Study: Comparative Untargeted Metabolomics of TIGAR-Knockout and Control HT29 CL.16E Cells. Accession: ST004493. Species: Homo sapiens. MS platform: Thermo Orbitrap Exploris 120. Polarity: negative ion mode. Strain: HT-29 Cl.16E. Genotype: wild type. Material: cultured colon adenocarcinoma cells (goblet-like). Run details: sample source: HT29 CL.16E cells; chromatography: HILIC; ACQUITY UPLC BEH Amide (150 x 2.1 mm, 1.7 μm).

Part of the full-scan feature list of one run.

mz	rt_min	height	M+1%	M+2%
236.903	5.83	9.5e6	-	-
254.913	5.83	6.6e6	-	-
174.947	5.83	6.0e6	-	-
393.010	5.84	8.8e6	8	3
96.970	5.85	4.0e7	-	-
402.994	5.86	4.8e7	10	3
78.959	5.86	2.8e7	-	-
94.981	5.86	1.7e7	-	-
76.970	5.87	6.6e6	-	-
96.970	5.88	2.4e7	-	-
111.009	5.88	1.0e7	-	-
176.936	5.89	5.9e6	-	-
94.981	5.89	1.7e7	-	-
78.959	5.89	1.6e7	-	-
76.970	5.89	6.7e6	-	-
184.961	5.90	1.3e7	-	-
191.020	5.90	4.3e7	-	-
191.020	5.92	4.4e7	7	-
96.970	5.92	1.9e7	-	-
111.009	5.92	1.4e7	6	-
94.981	5.93	1.7e7	-	-
742.068	5.93	6.7e6	25	6
111.009	5.94	1.3e7	6	-
184.961	5.96	1.5e7	-	-
162.958	5.96	7.7e6	-	-
667.064	5.98	1.0e7	49	52
76.970	5.98	8.4e6	-	-
611.145	5.98	1.2e8	24	7
305.069	5.98	3.3e7	20	-
94.981	5.99	1.9e7	-	-
119.017	5.99	7.2e6	-	-
76.970	6.00	7.3e6	-	-
96.970	6.01	1.4e7	-	-
78.959	6.01	1.1e7	-	-
94.981	6.01	2.0e7	-	-
426.022	6.04	7.5e6	11	3
505.988	6.04	5.7e7	12	3
263.475	6.04	2.2e7	22	-
516.973	6.04	7.7e6	34	-
625.935	6.04	7.1e6	25	14
527.958	6.05	4.2e7	23	12
134.047	6.05	1.0e7	7	-
78.959	6.05	1.0e7	-	-
392.903	6.05	6.3e6	16	15
76.970	6.06	7.3e6	-	-
94.981	6.06	1.9e7	-	-
78.959	6.07	2.2e7	-	-
96.970	6.08	4.2e7	-	-
711.024	6.08	7.9e6	29	15
96.970	6.09	6.8e7	-	-
78.959	6.09	3.0e7	-	-
182.059	6.10	1.9e7	6	1
280.036	6.10	1.5e7	7	2
78.959	6.10	3.3e7	-	-
94.981	6.10	1.4e7	-	-
244.059	6.10	9.8e6	7	-
548.191	6.10	9.8e6	14	4
168.043	6.10	6.3e6	5	-
76.970	6.10	5.7e6	-	-
78.959	6.11	2.9e7	-	-
96.970	6.12	6.1e7	0	-
94.981	6.13	1.5e7	-	-
94.981	6.16	1.7e7	-	-
76.970	6.17	7.2e6	-	-
504.931	6.19	1.4e7	20	11
251.962	6.19	7.4e6	17	-
482.961	6.20	2.8e7	9	3
78.959	6.22	1.2e7	-	-
76.970	6.22	7.5e6	-	-
76.970	6.25	8.3e6	-	-
78.959	6.25	9.7e6	-	-
78.959	6.27	1.0e7	-	-
111.009	6.27	5.8e6	-	-
184.961	6.28	1.3e7	-	-
96.970	6.29	1.2e7	-	-
78.959	6.30	9.9e6	-	-
78.959	6.31	1.0e7	-	-
94.981	6.34	2.3e7	-	-
194.906	6.34	7.8e6	-	-
111.009	6.34	5.5e6	-	-
94.981	6.35	1.9e7	-	-
96.970	6.36	8.9e6	-	-
76.970	6.36	8.1e6	-	-
194.906	6.38	9.6e6	-	-
78.959	6.38	9.1e6	-	-
111.009	6.38	6.1e6	-	-
76.970	6.38	8.0e6	-	-
94.981	6.39	2.0e7	-	-
111.009	6.40	5.6e6	-	-
96.970	6.42	7.9e6	-	-
111.009	6.42	5.7e6	-	-
191.020	6.43	1.9e7	-	-
194.906	6.43	1.0e7	-	-
94.981	6.44	1.8e7	-	-
94.981	6.45	2.2e7	-	-
76.970	6.45	9.1e6	-	-
111.009	6.45	6.2e6	-	-
194.906	6.48	1.2e7	-	-
111.009	6.48	5.6e6	-	-
184.961	6.48	1.3e7	-	-
96.970	6.48	7.8e6	-	-
78.959	6.49	8.8e6	-	-
94.981	6.50	2.2e7	1	-
174.947	6.51	7.8e6	-	-
194.906	6.52	1.2e7	-	-
78.959	6.52	8.4e6	-	-
111.009	6.52	5.5e6	-	-
184.961	6.53	1.3e7	-	-
96.970	6.53	8.0e6	-	-
96.970	6.55	7.4e6	-	-
94.981	6.56	2.2e7	0	-
191.020	6.56	1.8e7	-	-
111.009	6.56	6.3e6	-	-
174.947	6.58	8.4e6	-	-
94.981	6.58	2.2e7	-	-
234.914	6.58	1.3e7	-	-
191.020	6.59	2.0e7	-	-
184.961	6.61	1.3e7	-	-
76.970	6.62	9.2e6	-	-
191.020	6.63	1.6e7	-	-
234.914	6.63	1.2e7	-	-
76.970	6.63	8.3e6	-	-
76.970	6.65	9.2e6	-	-
94.981	6.65	2.1e7	-	-
76.970	6.67	7.9e6	-	-
96.970	6.68	6.1e6	-	-
184.961	6.69	1.3e7	-	-
78.959	6.72	6.9e6	-	-
94.981	6.72	2.1e7	0	-
76.970	6.73	9.3e6	-	-
94.981	6.75	2.3e7	-	-
119.017	6.75	7.2e6	-	-
194.906	6.75	1.3e7	-	-
94.981	6.79	2.1e7	-	-
78.959	6.79	6.6e6	-	-
96.970	6.79	5.9e6	-	-
191.020	6.79	1.6e7	-	-
191.020	6.81	1.6e7	-	-
111.009	6.81	5.2e6	-	-
94.981	6.82	2.3e7	-	-
76.970	6.82	8.9e6	-	-
96.970	6.82	5.7e6	-	-
184.961	6.83	1.3e7	-	-
78.959	6.83	6.3e6	-	-
184.961	6.85	1.3e7	-	-
96.970	6.88	5.5e6	-	-
94.981	6.88	2.4e7	0	-
184.961	6.90	1.3e7	-	-
76.970	6.90	9.3e6	-	-
119.017	6.90	7.6e6	-	-
174.947	6.93	5.7e6	-	-
194.906	6.93	1.3e7	-	-
154.947	6.93	6.2e6	-	-
94.981	6.94	2.5e7	-	-
78.959	6.94	5.3e6	-	-
76.970	6.95	1.0e7	-	-
119.017	6.95	8.0e6	-	-
184.961	6.99	1.4e7	-	-
119.017	6.99	8.2e6	-	-
94.981	7.00	2.6e7	-	-
119.017	7.01	8.4e6	-	-
154.947	7.03	7.5e6	-	-
94.981	7.04	2.8e7	0	-
191.020	7.04	9.3e6	-	-
76.970	7.06	1.1e7	-	-
119.017	7.06	8.4e6	4	4
94.981	7.07	2.8e7	0	-
94.981	7.08	2.5e7	1	-
194.906	7.10	1.3e7	-	-
119.017	7.11	8.2e6	-	-
76.970	7.14	1.1e7	-	-
182.964	7.16	4.1e7	-	-
94.981	7.16	3.1e7	-	-
76.970	7.16	1.3e7	-	-
154.947	7.16	9.8e6	-	-
119.017	7.16	9.2e6	-	-
172.958	7.16	9.0e6	-	-
94.981	7.16	2.6e7	-	-
94.981	7.19	2.5e7	-	-
162.958	7.22	8.8e6	-	-
119.017	7.24	8.5e6	-	-
95.986	7.24	5.7e6	-	-
116.960	7.28	7.2e6	2	8
95.986	7.29	7.2e6	-	-
116.960	7.30	7.3e6	-	-
236.861	7.31	5.0e7	2	23
292.828	7.31	1.4e7	3	29
374.773	7.31	1.2e7	4	36
430.739	7.31	6.5e6	3	43
95.986	7.32	8.3e6	-	-
154.915	7.32	8.2e6	2	14
119.017	7.32	7.6e6	-	-
94.981	7.38	1.9e7	-	-
119.017	7.39	7.7e6	-	-
94.981	7.40	2.0e7	-	-
94.981	7.41	2.0e7	-	-
94.981	7.44	2.1e7	-	-
76.970	7.44	8.2e6	-	-
95.986	7.48	5.8e6	-	-
116.960	7.48	5.6e6	2	-
76.970	7.48	7.0e6	-	-
276.854	7.51	6.0e6	3	24
94.981	7.52	2.1e7	-	-
220.887	7.52	1.7e7	3	14
204.913	7.52	7.5e6	-	-
138.942	7.54	6.1e6	-	-
94.981	7.54	2.1e7	-	-
76.970	7.54	8.4e6	-	-
260.880	7.54	7.4e6	3	15
326.852	7.55	6.6e6	4	17
204.913	7.56	1.2e7	3	8
162.958	7.56	7.0e6	-	-
366.843	7.56	5.6e6	4	15
122.968	7.57	1.1e7	-	-
244.906	7.57	1.3e7	-	-
310.878	7.58	1.1e7	4	8
416.841	7.61	1.2e7	6	6
350.869	7.61	1.1e7	-	-
456.834	7.61	6.4e6	5	-
94.981	7.62	2.1e7	-	-
76.970	7.64	7.4e6	-	-
162.960	7.65	2.9e7	-	-
184.961	7.66	1.1e7	-	-
94.981	7.72	1.9e7	-	-
228.932	7.74	6.1e7	-	-
184.961	7.74	1.0e7	-	-
188.939	7.75	2.6e7	-	-
76.970	7.75	7.7e6	-	-
162.960	7.76	4.1e7	-	-
76.970	7.77	7.0e6	-	-
359.891	7.79	1.2e7	-	-
293.920	7.79	1.1e7	-	-
399.883	7.79	1.0e7	-	-
465.855	7.79	6.6e6	-	-
227.948	7.79	5.2e6	-	-
253.927	7.79	5.2e6	-	-
76.970	7.79	7.1e6	-	-
140.978	7.80	1.6e7	-	-
122.968	7.80	2.4e7	-	-
119.017	7.80	6.1e6	-	-
294.904	7.81	2.4e7	-	-
347.885	7.81	2.4e7	6	-
632.793	7.83	1.3e7	-	-
206.950	7.83	1.2e7	3	-
268.924	7.83	3.8e7	-	-
652.789	7.83	7.2e6	11	12
334.896	7.84	6.6e7	-	-
122.968	7.84	2.3e7	-	-
718.761	7.84	2.0e7	-	-
546.825	7.84	1.9e7	7	-
758.753	7.84	6.0e6	-	-
612.796	7.84	3.3e7	-	-
665.779	7.84	1.3e7	-	-
930.689	7.84	1.2e7	14	5
228.932	7.84	7.1e7	-	-
162.960	7.84	4.5e7	1	-
367.881	7.84	2.6e7	-	-
771.743	7.85	8.5e6	15	-
184.961	7.85	7.8e6	-	-
791.739	7.85	7.0e6	-	-
579.811	7.85	5.3e6	23	-
400.867	7.86	8.5e7	5	-
162.960	7.86	4.3e7	-	-
440.860	7.86	3.4e7	-	-
506.832	7.86	2.3e7	-	-
685.775	7.86	1.2e7	-	-
738.757	7.86	1.1e7	-	-
559.814	7.86	8.4e6	-	-
824.725	7.86	2.2e7	12	-
312.914	7.87	1.3e7	4	3
206.950	7.87	1.2e7	-	-
76.970	7.88	7.9e6	-	-
184.961	7.89	8.9e6	-	-
94.981	7.92	2.4e7	-	-
184.961	7.92	9.9e6	-	-
76.970	7.92	9.3e6	-	-
119.017	7.93	7.4e6	5	-
76.970	7.94	1.1e7	-	-
94.981	7.94	2.6e7	1	-
119.017	7.94	8.2e6	4	-
154.947	7.95	6.1e6	-	-
184.961	7.97	9.5e6	-	-
119.017	7.97	8.6e6	-	-
76.970	7.99	1.0e7	-	-
119.017	7.99	8.8e6	-	-
94.981	8.00	2.8e7	-	-
76.970	8.00	1.1e7	-	-
76.970	8.07	1.1e7	-	-
76.970	8.08	1.1e7	-	-
94.981	8.08	2.9e7	-	-
119.017	8.08	9.1e6	-	-
76.970	8.12	1.1e7	-	-
76.970	8.14	1.1e7	-	-
119.017	8.14	8.3e6	-	-
94.981	8.16	2.7e7	-	-
76.970	8.20	1.0e7	-	-
119.017	8.22	7.9e6	-	-
94.981	8.23	3.3e7	-	-
76.970	8.23	1.3e7	-	-
76.970	8.25	1.3e7	-	-
94.981	8.25	3.3e7	0	-
119.017	8.26	9.3e6	-	-
76.970	8.29	1.4e7	-	-
94.981	8.30	3.4e7	-	-
154.947	8.35	2.1e7	-	-
94.981	8.38	5.0e7	-	-
94.981	8.39	5.3e7	-	-
184.961	8.41	9.6e6	-	-
232.925	8.42	1.6e7	1	-
76.970	8.42	2.8e7	-	-
119.017	8.42	1.8e7	-	-
94.981	8.43	7.3e7	-	-
154.947	8.44	3.1e7	0	7
194.906	8.44	1.5e7	-	-
94.981	8.44	8.0e7	-	-
76.970	8.44	3.1e7	-	-
172.958	8.44	2.8e7	-	-
119.017	8.44	1.9e7	4	4
292.892	8.44	1.0e7	-	-
196.994	8.44	9.4e6	-	-
94.981	8.45	7.7e7	0	4
94.981	8.47	7.1e7	0	-
76.970	8.47	2.7e7	-	-
94.981	8.52	6.5e7	-	-
76.970	8.52	2.6e7	-	-
94.981	8.57	5.5e7	-	-
76.970	8.57	1.7e7	-	-
119.017	8.58	1.4e7	-	-
182.964	8.58	3.5e7	-	-
76.970	8.61	1.9e7	-	-
94.981	8.65	4.4e7	-	-
76.970	8.65	1.8e7	-	-
94.981	8.67	3.9e7	-	-
94.981	8.69	4.2e7	-	-
184.961	8.69	1.3e7	-	-
94.981	8.73	3.5e7	-	-
94.981	8.77	3.6e7	0	-
94.981	8.79	3.5e7	0	-
76.970	8.81	1.4e7	-	-
94.981	8.85	3.4e7	-	-
94.981	8.87	3.3e7	-	-
94.981	8.90	3.4e7	-	-
76.970	8.90	1.4e7	-	-
76.970	8.93	1.4e7	-	-
76.970	8.95	1.4e7	-	-
119.017	8.95	9.6e6	-	-
94.981	8.97	3.4e7	-	-
94.981	9.00	3.4e7	-	-
76.970	9.01	1.4e7	-	-
94.981	9.02	3.3e7	-	-
94.981	9.03	3.5e7	-	-
119.017	9.03	9.4e6	-	-
76.970	9.04	1.4e7	-	-
76.970	9.08	1.4e7	-	-
255.233	9.08	8.5e6	18	-
94.981	9.08	3.3e7	-	-
76.970	9.14	1.2e7	-	-
94.981	9.15	2.6e7	-	-
76.970	9.18	9.1e6	-	-
154.947	9.18	5.4e6	-	-
94.981	9.20	2.3e7	-	-
154.947	9.22	5.6e6	-	-
76.970	9.23	9.1e6	-	-
119.017	9.24	8.3e6	-	-
76.970	9.27	8.5e6	-	-
76.970	9.30	8.6e6	-	-
94.981	9.32	2.3e7	-	-
76.970	9.34	9.3e6	-	-
94.981	9.35	2.3e7	-	-
76.970	9.40	8.4e6	-	-
76.970	9.47	8.5e6	-	-
135.945	9.49	1.1e7	-	-
76.970	9.52	8.9e6	-	-
184.961	9.52	7.2e6	-	-
135.945	9.54	1.1e7	-	-
135.945	9.58	1.1e7	-	-
76.970	9.60	8.0e6	-	-
76.970	9.62	7.5e6	-	-
135.945	9.66	1.1e7	-	-
94.981	9.69	2.1e7	-	-
135.945	9.69	1.1e7	-	-
76.970	9.69	8.4e6	-	-
94.981	9.71	2.3e7	-	-
76.970	9.77	8.1e6	-	-
135.945	9.78	1.1e7	-	-
76.970	9.78	7.8e6	-	-
135.945	9.81	1.1e7	-	-
135.945	9.82	1.1e7	-	-
94.981	9.88	2.1e7	-	-
135.945	9.89	1.1e7	-	-
135.945	9.94	1.2e7	-	-
76.970	9.96	7.5e6	-	-
184.961	9.96	7.3e6	-	-
